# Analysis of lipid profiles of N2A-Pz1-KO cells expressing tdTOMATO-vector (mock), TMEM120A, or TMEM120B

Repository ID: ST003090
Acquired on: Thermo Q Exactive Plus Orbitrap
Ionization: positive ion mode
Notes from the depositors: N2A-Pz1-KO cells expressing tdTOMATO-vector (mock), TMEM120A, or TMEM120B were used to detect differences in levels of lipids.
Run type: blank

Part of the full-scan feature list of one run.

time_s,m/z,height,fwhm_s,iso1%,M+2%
970,360.3231,1.8e5,12,-,-
970,536.9569,1.0e5,441,-,-
970,529.4393,9.7e4,308,-,-
971,552.5709,7.7e4,12,37,-
973,578.5864,1.3e5,12,-,-
973,782.7223,1.0e5,13,56,-
975,820.7378,9.7e4,13,-,-
978,808.7379,1.0e5,13,-,-
980,692.7634,5.6e4,18,57,-
984,834.7535,6.9e4,15,-,-
984,796.7379,2.2e5,12,52,15
986,515.4236,1.5e5,320,-,-
990,822.7537,1.1e5,13,62,-
993,848.7692,8.5e4,15,57,-
994,810.7536,1.3e5,15,61,-
996,606.6176,7.2e4,13,-,-
998,360.3231,1.9e5,20,-,-
999,487.3922,7.2e4,367,-,-
1000,836.7692,7.7e4,15,61,-
1004,455.3871,8.2e4,330,-,-
1005,824.7691,2.2e5,12,-,-
1007,825.7724,1.2e5,12,29,-
1008,360.3231,2.0e5,10,-,-
1009,850.7848,8.3e4,13,58,-
1012,876.8004,7.1e4,13,-,-
1014,838.7849,7.4e4,15,58,22
1015,360.3231,1.9e5,4,-,-
1015,501.4078,1.4e5,362,-,-
1015,902.8160,8.8e4,12,64,23
1017,360.3231,2.0e5,2,-,-
1017,371.1622,6.2e4,492,-,-
1021,360.3231,2.0e5,2,-,-
1027,852.8003,1.1e5,13,61,19
1028,369.3510,1.4e5,20,30,-
1043,360.3231,2.3e5,24,-,-
1048,311.1258,5.7e4,486,-,-
1052,360.3231,2.2e5,7,-,-
1052,880.8317,6.6e4,13,70,-
1059,360.3231,2.4e5,4,-,-
1063,360.3231,2.2e5,6,-,-
1077,360.3231,2.4e5,14,-,-
1083,360.3231,2.3e5,5,-,-
1093,357.1465,6.9e4,500,-,-
1238,555.8890,6.7e4,368,-,-
1260,360.3231,2.7e5,194,-,-
1262,595.9410,6.7e4,428,-,-
1281,537.8784,1.7e5,412,-,-
1287,597.9358,2.2e5,420,-,-
1293,360.3232,2.7e5,49,-,-
1299,307.0990,8.8e4,363,-,-
1324,516.2085,2.3e5,18,26,4
1325,521.1638,7.2e4,19,30,11
1327,331.2086,7.9e4,264,-,-
1329,476.3068,6.3e4,21,20,-
1330,384.2068,9.7e4,275,-,-
1331,365.1355,1.7e5,258,-,-
1332,360.1500,1.0e5,16,-,-
1332,435.9793,6.7e4,12,10,-
1332,408.9602,5.9e4,12,10,37
1334,337.1042,1.6e5,250,-,-
1334,365.1055,1.4e5,15,15,-
1334,399.1781,1.1e5,13,22,-
1334,515.0082,2.4e5,9,13,-
1335,597.0111,9.8e4,9,18,-
1335,351.0016,4.8e5,10,9,2
1335,433.0048,3.7e5,9,11,2
1337,329.0072,1.3e5,19,5,14
1340,353.2226,7.8e4,14,-,-
1357,404.9931,1.0e5,25,-,-
1358,319.0549,1.1e5,27,6,3
1358,341.0005,6.8e4,26,-,-
1358,361.1018,8.9e4,24,-,-
1359,322.9899,1.7e5,25,11,2
1361,301.0444,1.3e5,23,7,-
1361,496.9569,1.5e5,32,-,-
1361,480.9793,6.1e4,23,-,-
1364,377.0794,7.2e4,32,-,-
1365,414.9535,1.2e5,31,12,4
